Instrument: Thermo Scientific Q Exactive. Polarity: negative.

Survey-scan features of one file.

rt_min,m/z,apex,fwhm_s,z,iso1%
17.54,799.969,7.1e5,7,-,-
17.54,222.895,7.7e5,9,-,-
17.54,747.989,5.1e5,2,-,-
17.54,156.929,2.0e5,3,-,-
17.55,602.977,5.0e5,3,-,-
17.55,561.975,4.3e5,5,-,-
17.55,736.008,3.8e5,3,-,-
17.55,226.028,3.3e5,6,-,-
17.55,673.998,2.9e5,6,-,-
17.55,587.475,4.8e5,5,-,-
17.55,156.001,3.8e5,1,-,-
17.56,726.980,4.5e5,2,-,-
17.56,591.970,4.3e5,2,-,-
17.56,263.148,2.6e5,4,-,-
17.57,926.967,1.0e6,39,-,-
17.57,840.970,6.9e5,4,-,-
17.57,740.978,6.0e5,6,-,-
17.57,628.477,5.2e5,6,-,-
17.57,665.985,5.1e5,5,-,-
17.57,885.965,5.1e5,6,-,-
17.57,973.028,4.5e5,2,-,-
17.57,963.974,3.7e5,3,-,-
17.57,509.988,3.4e5,4,-,-
17.57,684.980,3.3e5,2,-,-
17.57,591.993,3.1e5,5,-,-
17.57,142.327,3.0e5,2,-,-
17.57,526.988,2.7e5,2,-,-
17.57,387.270,1.5e6,5,1,11
17.57,791.982,1.2e6,39,-,-
17.57,944.508,7.2e5,6,-,-
17.57,635.963,7.0e5,2,-,-
17.57,728.022,7.0e5,7,-,-
17.57,644.975,6.9e5,8,-,-
17.57,305.223,6.9e5,9,-,-
17.57,769.023,6.8e5,6,-,-
17.57,788.490,6.2e5,2,-,-
17.57,810.024,6.1e5,2,-,-
17.57,616.998,5.3e5,2,-,-
17.57,365.964,4.6e5,4,-,-
17.57,594.962,4.5e5,6,-,-
17.57,554.990,3.6e5,2,-,-
17.57,633.538,3.6e5,3,-,-
17.57,636.043,2.7e5,5,-,-
17.57,390.001,1.9e5,10,-,-
17.58,469.354,7.4e5,5,-,-
17.58,541.979,6.9e5,7,-,-
17.58,860.996,5.8e5,9,-,-
17.58,444.985,5.3e5,4,-,-
17.58,951.996,5.1e5,2,-,-
17.58,838.544,5.0e5,3,-,-
17.58,429.024,4.5e5,6,-,-
17.58,551.447,3.8e5,5,-,-
17.58,143.108,3.2e5,3,-,-
17.58,345.220,3.2e5,2,-,-
17.58,775.971,2.2e5,2,-,-
17.58,674.539,4.0e5,3,-,-
17.58,673.029,3.9e5,3,-,-
17.58,721.959,3.8e5,2,-,-
17.58,105.038,3.8e5,3,-,-
17.58,829.992,3.5e5,3,-,-
17.58,544.941,3.5e5,4,-,-
17.59,851.025,5.1e5,3,-,-
17.59,788.992,4.8e5,4,-,-
17.59,770.947,4.8e5,4,-,-
17.59,511.026,3.8e5,1,-,-
17.59,695.006,3.6e5,4,-,-
17.59,805.530,3.2e5,7,-,-
17.59,494.995,3.1e5,7,-,-
17.59,469.417,2.7e5,9,-,-
17.59,687.020,7.6e5,1,-,-
17.59,713.972,3.5e5,2,-,-
17.59,768.483,2.1e5,5,-,-
17.60,563.013,1.4e6,16,-,-
17.60,706.487,9.7e5,5,-,-
17.60,803.963,5.7e5,6,-,-
17.60,874.486,5.6e5,3,-,-
17.60,386.740,4.9e5,13,-,-
17.60,631.969,4.7e5,2,-,-
17.60,800.470,4.5e5,3,-,-
17.60,723.527,3.9e5,2,-,-
17.60,553.959,3.6e5,2,-,-
17.60,176.984,3.4e5,2,-,-
17.60,261.979,2.8e5,5,-,-
17.60,183.014,1.9e5,5,-,-
17.60,818.010,4.2e5,3,-,-
17.61,386.785,1.5e6,2,-,-
17.61,106.041,6.1e5,1,-,-
17.61,561.976,4.4e5,3,-,-
17.61,534.995,3.3e5,3,-,-
17.61,570.986,3.1e5,4,-,-
17.61,927.968,2.8e5,2,-,-
17.61,154.062,2.4e5,5,-,-
17.61,595.493,5.3e5,2,-,-
17.61,911.494,4.9e5,4,-,-
17.61,632.952,4.8e5,5,-,-
17.61,981.015,4.6e5,4,-,-
17.61,550.621,4.2e5,3,-,-
17.62,682.024,4.0e5,3,-,-
17.62,759.469,3.5e5,2,-,-
17.62,987.013,3.0e5,2,-,-
17.62,167.065,2.7e5,2,-,-
17.62,156.928,2.7e5,2,-,-
17.62,139.728,2.5e5,5,-,-
17.62,142.324,1.9e5,5,-,-
17.62,563.514,5.1e5,3,-,-
17.62,674.975,4.0e5,2,-,-
17.63,118.970,8.8e5,8,-,-
17.63,903.507,6.6e5,5,-,-
17.63,646.018,6.1e5,6,-,-
17.63,643.979,3.7e5,6,-,-
17.63,808.983,3.4e5,10,-,-
17.63,794.966,3.0e5,8,-,-
17.63,777.009,2.8e5,5,-,-
17.63,387.267,1.6e6,2,-,-
17.63,469.350,7.3e5,2,-,-
17.63,706.988,3.8e5,2,-,-
17.63,468.642,2.5e5,17,-,-
17.64,551.445,3.8e5,4,-,-
17.64,911.994,3.5e5,7,-,-
17.64,488.984,2.6e5,10,-,-
17.65,633.538,2.8e5,2,-,-
17.65,768.484,2.0e5,3,-,-
17.65,380.935,4.6e5,3,-,-
17.65,472.037,4.4e5,7,-,-
17.66,797.542,6.9e5,3,-,-
17.66,595.492,4.9e5,2,-,-
17.66,654.003,3.3e5,3,-,-
17.66,945.008,3.2e5,2,-,-
17.66,633.980,3.1e5,4,-,-
17.66,756.040,1.3e6,21,-,-
17.66,563.515,6.1e5,2,-,-
17.66,715.540,5.1e5,2,-,-
17.66,562.971,3.9e5,5,-,-
17.66,756.979,3.9e5,3,-,-
17.66,141.956,3.0e5,15,-,-
17.66,824.996,2.8e5,7,-,-
17.67,747.488,7.9e5,16,-,-
17.67,468.708,7.8e5,3,-,-
17.67,676.966,7.2e5,2,-,-
17.67,713.972,3.9e5,3,-,-
17.67,143.108,3.5e5,10,-,-
17.67,526.987,3.5e5,3,-,-
17.67,255.233,3.2e5,8,-,-
17.67,743.494,3.1e5,2,-,-
17.67,839.046,3.0e5,5,-,-
17.67,985.510,2.9e5,5,-,-
17.67,141.194,2.5e5,4,-,-
17.67,673.974,5.9e5,2,1,67
17.67,846.030,5.8e5,4,2,94
17.67,800.470,3.7e5,3,-,-
17.67,447.967,3.0e5,2,-,-
17.67,262.955,2.8e5,6,-,-
17.68,304.819,9.0e5,9,-,-
17.68,550.620,4.5e5,4,-,-
17.68,897.498,3.7e5,20,-,-
17.68,522.012,3.6e5,3,-,-
17.68,626.945,3.6e5,4,-,-
17.68,509.988,3.0e5,3,-,-
17.68,210.000,2.7e5,9,-,-
17.68,653.505,6.4e5,3,-,-
17.68,721.958,3.8e5,3,-,-
17.68,493.492,3.7e5,5,-,-
17.68,956.488,3.7e5,1,-,-
17.68,686.479,2.6e5,9,-,-
17.68,554.992,2.1e5,5,-,-
17.69,881.972,6.3e5,8,2,74
17.69,992.995,4.2e5,8,-,-
17.69,139.731,3.6e5,2,-,-
17.69,973.028,7.4e5,5,-,-
17.69,504.971,4.3e5,3,-,-
17.69,511.026,3.9e5,2,-,-
17.69,612.503,3.6e5,3,-,-
17.69,845.466,3.4e5,4,-,-
17.69,981.516,2.9e5,7,-,-
17.70,767.983,4.1e5,2,-,-
17.70,471.985,3.2e5,2,-,-
17.70,263.149,2.3e5,6,-,-
17.70,799.969,9.0e5,4,-,-
17.70,469.350,7.9e5,3,-,-
17.70,140.799,7.3e5,11,-,-
17.70,858.511,6.9e5,2,-,-
17.70,769.022,6.0e5,3,-,-
17.70,920.046,5.4e5,8,2,79
17.70,386.740,5.0e5,3,-,-
17.70,685.976,4.4e5,6,-,-
17.70,628.477,4.4e5,2,-,-
17.70,961.549,4.1e5,5,-,-
17.70,725.952,3.1e5,2,-,-
17.70,684.951,1.9e5,5,-,-
17.71,387.269,1.6e6,5,1,8
17.71,616.496,1.5e6,43,-,-
17.71,610.970,1.3e6,53,-,-
17.71,873.985,9.4e5,5,-,-
17.71,986.011,9.1e5,17,-,-
17.71,305.225,8.5e5,9,-,-
17.71,723.025,7.5e5,6,-,-
17.71,833.485,5.6e5,6,-,-
17.71,576.998,5.6e5,2,-,-
17.71,940.514,4.8e5,6,-,-
17.71,115.076,3.9e5,5,-,-
17.71,494.995,3.2e5,10,-,-
17.71,143.023,1.0e6,54,-,-
17.71,624.484,8.8e5,6,-,-
17.71,944.007,8.1e5,19,-,-
17.71,862.506,7.5e5,5,-,-
17.71,541.979,7.4e5,2,-,-
17.71,682.025,4.5e5,6,-,-
17.71,911.493,4.5e5,3,-,-
17.71,551.445,4.3e5,5,-,-
17.71,621.999,3.7e5,4,-,-
17.71,905.011,3.7e5,3,-,-
17.71,633.538,3.5e5,4,-,-
17.71,183.014,3.3e5,7,-,-
17.71,792.984,3.0e5,4,-,-
17.72,223.145,8.5e5,15,-,-
17.72,728.022,6.4e5,5,-,-
17.72,166.984,3.0e5,2,-,-
17.72,106.041,6.2e5,3,-,-
17.72,144.024,5.8e5,3,-,-
17.72,386.733,4.6e5,3,-,-
17.72,605.017,4.3e5,5,-,-
17.72,534.995,3.9e5,3,-,-
17.72,841.471,3.7e5,5,-,-
17.73,850.024,1.6e6,18,-,-
17.73,468.700,7.5e5,2,-,-
17.73,878.962,4.4e5,3,-,-
17.73,712.964,3.8e5,2,-,-
17.73,780.503,1.2e6,14,-,-
17.73,120.038,5.3e5,3,-,-
17.73,653.504,4.4e5,2,-,-
17.73,537.017,3.8e5,6,-,-
17.74,932.528,6.3e5,4,-,-
17.74,198.976,5.5e5,5,-,-
17.74,635.964,5.5e5,3,-,-
17.74,781.004,5.0e5,5,-,-
17.74,823.010,4.1e5,3,-,-
17.74,105.038,3.6e5,6,-,-
17.74,911.993,3.4e5,1,-,-
17.74,595.491,3.0e5,2,-,-
17.74,945.011,2.9e5,2,-,-
17.74,124.002,2.7e5,8,-,-
17.74,225.994,2.7e5,8,-,-
17.74,364.978,2.1e5,6,-,-
17.74,906.999,1.8e5,6,-,-
17.74,674.038,1.1e6,4,-,-
17.74,776.510,8.2e5,9,-,-
17.74,118.970,8.0e5,13,-,-
17.74,687.021,7.1e5,2,-,-
17.74,799.046,5.9e5,6,-,-
17.74,838.543,5.7e5,2,-,-
17.74,881.048,5.2e5,2,-,-
17.74,805.529,5.0e5,2,-,-
17.74,736.009,4.4e5,9,-,-
17.74,764.527,4.3e5,5,-,-
17.74,859.013,3.9e5,3,-,-
17.74,142.322,3.4e5,2,-,-
17.74,167.065,3.0e5,2,-,-
17.74,660.990,2.8e5,4,-,-
17.74,800.969,1.8e5,7,-,-
17.75,386.786,1.6e6,6,-,-
17.75,510.025,1.1e6,44,-,-
17.75,222.894,9.7e5,4,-,-
17.75,869.991,8.5e5,9,-,-
17.75,468.709,8.2e5,5,-,-
17.75,863.006,5.8e5,2,-,-
17.75,550.621,4.3e5,5,-,-
17.75,451.989,3.3e5,5,-,-
17.75,139.729,3.1e5,2,-,-
17.75,860.938,1.8e5,5,-,-
17.75,304.821,8.9e5,3,-,-
17.75,612.002,7.6e5,10,-,-
17.75,833.485,6.5e5,5,-,-
17.75,955.987,5.4e5,4,-,-
17.75,659.002,5.3e5,3,-,-
17.75,554.015,5.3e5,6,-,-
17.75,922.973,5.1e5,5,-,-
17.75,621.008,4.0e5,5,-,-
17.76,727.521,1.5e6,30,-,-
17.76,934.952,4.0e5,2,-,-
17.76,706.987,3.8e5,1,-,-
17.76,83.025,3.2e5,2,-,-
17.76,587.475,3.1e5,4,-,-
17.76,809.524,1.1e6,20,-,-
17.76,604.516,1.0e6,11,-,-
17.76,665.485,7.1e5,4,2,68
17.76,646.018,5.2e5,8,-,-
17.76,870.994,4.2e5,3,-,-
17.76,380.935,4.2e5,2,-,-
17.76,429.024,4.0e5,5,-,-
17.76,703.013,3.3e5,6,-,-
17.76,504.971,3.3e5,2,-,-
17.76,262.877,2.6e5,6,-,-
17.76,197.049,1.9e5,7,-,-
17.77,891.025,1.2e6,15,2,70
17.77,82.003,7.1e5,10,-,-
17.77,805.029,6.9e5,6,1,43
17.77,962.049,6.7e5,3,-,-
17.77,756.542,6.4e5,12,-,-
17.77,879.545,6.4e5,3,-,-
17.77,386.739,4.8e5,2,-,-
17.77,554.040,4.0e5,2,-,-
17.77,865.999,3.1e5,6,-,-
17.77,156.928,2.1e5,10,-,-
17.77,817.009,1.1e6,17,-,-
17.77,699.001,8.4e5,3,-,-
17.77,735.507,7.9e5,13,-,-
17.77,305.230,7.7e5,5,-,-
17.77,881.972,7.5e5,2,-,-
17.77,846.030,6.2e5,4,-,-
17.77,603.974,6.1e5,4,-,-
17.77,544.941,4.2e5,6,-,-
17.78,635.015,1.6e6,47,1,17
17.78,645.517,1.5e6,12,-,-
17.78,787.989,1.2e6,20,-,-
17.78,838.043,1.1e6,11,-,-
17.78,899.012,8.3e5,8,-,-
17.78,144.024,5.4e5,6,-,-
17.78,493.493,4.8e5,3,-,-
17.78,628.478,4.6e5,2,-,-
17.78,723.527,4.5e5,5,-,-
17.78,522.012,4.3e5,4,-,-
17.78,969.035,3.6e5,2,-,-
17.78,142.325,3.4e5,5,-,-
17.78,775.972,2.9e5,7,-,-
17.78,657.498,1.5e6,36,-,-
17.78,821.503,8.5e5,5,-,-
17.78,887.031,5.9e5,9,-,-
17.78,387.313,5.2e5,3,-,-
17.78,928.033,4.7e5,2,-,-
17.78,551.448,4.6e5,5,-,-
17.78,265.017,4.4e5,11,-,-
17.78,777.009,4.4e5,5,-,-
17.78,940.515,4.3e5,4,-,-
17.78,563.514,4.3e5,4,-,-
17.78,726.980,4.1e5,9,-,-
17.78,591.993,3.4e5,5,-,-
17.78,468.641,1.8e5,6,-,-
17.78,619.020,1.8e5,5,-,-
17.79,858.512,7.5e5,2,-,-
17.79,764.027,6.3e5,10,-,-
17.79,829.491,5.8e5,8,-,-
17.79,389.291,4.2e5,4,-,-
17.79,576.974,3.2e5,2,-,-
17.80,304.818,8.2e5,8,-,-
17.80,817.510,6.9e5,8,-,-
17.80,792.483,6.7e5,3,-,-
17.80,592.030,5.7e5,4,-,-
17.80,521.970,4.2e5,9,-,-
17.80,226.028,3.2e5,4,-,-
17.80,899.513,5.2e5,6,-,-
17.80,859.013,3.5e5,3,-,-
17.81,717.045,1.3e6,22,-,-
17.81,932.025,1.3e6,5,-,-
17.81,850.525,9.4e5,17,2,61
17.81,669.479,6.7e5,3,-,-
17.81,362.982,5.2e5,7,-,-
17.81,387.320,5.2e5,5,-,-
17.81,653.505,5.1e5,7,-,-
17.81,788.991,3.0e5,2,-,-
17.81,756.980,3.0e5,8,-,-
17.81,139.725,2.4e5,4,-,-
17.81,862.004,1.4e6,21,1,30
17.81,686.519,1.4e6,29,-,-
17.81,223.147,9.1e5,16,-,-
17.81,390.034,5.8e5,10,-,-
17.81,963.976,5.1e5,2,-,-
17.82,715.540,7.7e5,4,-,-
17.82,82.003,5.6e5,2,-,-
17.82,952.495,4.5e5,3,-,-
17.82,139.729,4.1e5,5,-,-
17.82,740.978,4.1e5,6,-,-
17.82,142.321,3.2e5,2,-,-
17.82,534.995,3.0e5,4,-,-
17.82,142.326,2.8e5,3,-,-
17.82,677.466,2.7e5,3,-,-
17.82,735.007,1.4e6,21,-,-
17.82,776.007,1.2e6,20,-,-
17.82,644.975,7.4e5,3,-,-
17.82,973.528,5.3e5,4,-,-
17.82,386.740,4.7e5,2,-,-
17.82,97.027,4.0e5,2,-,-
17.82,955.987,3.9e5,2,-,-
17.82,210.000,3.3e5,4,-,-
17.82,911.994,3.3e5,6,-,-
17.83,387.269,1.6e6,6,1,9
17.83,705.986,1.5e6,27,-,-
17.83,904.008,1.4e6,36,-,-
17.83,469.354,7.9e5,7,-,-
17.83,769.023,6.4e5,2,-,-
17.83,455.014,5.9e5,4,-,-
17.83,694.005,1.4e6,11,2,51
17.83,858.011,1.0e6,19,-,-
17.83,305.226,8.8e5,3,-,-
17.83,652.963,3.3e5,5,-,-
17.83,511.026,2.7e5,4,-,-
17.84,653.003,1.3e6,17,1,34
17.84,387.314,4.9e5,3,-,-
17.84,674.538,4.5e5,4,-,-
17.84,765.029,2.8e5,5,-,-
17.84,142.085,2.8e5,16,-,-
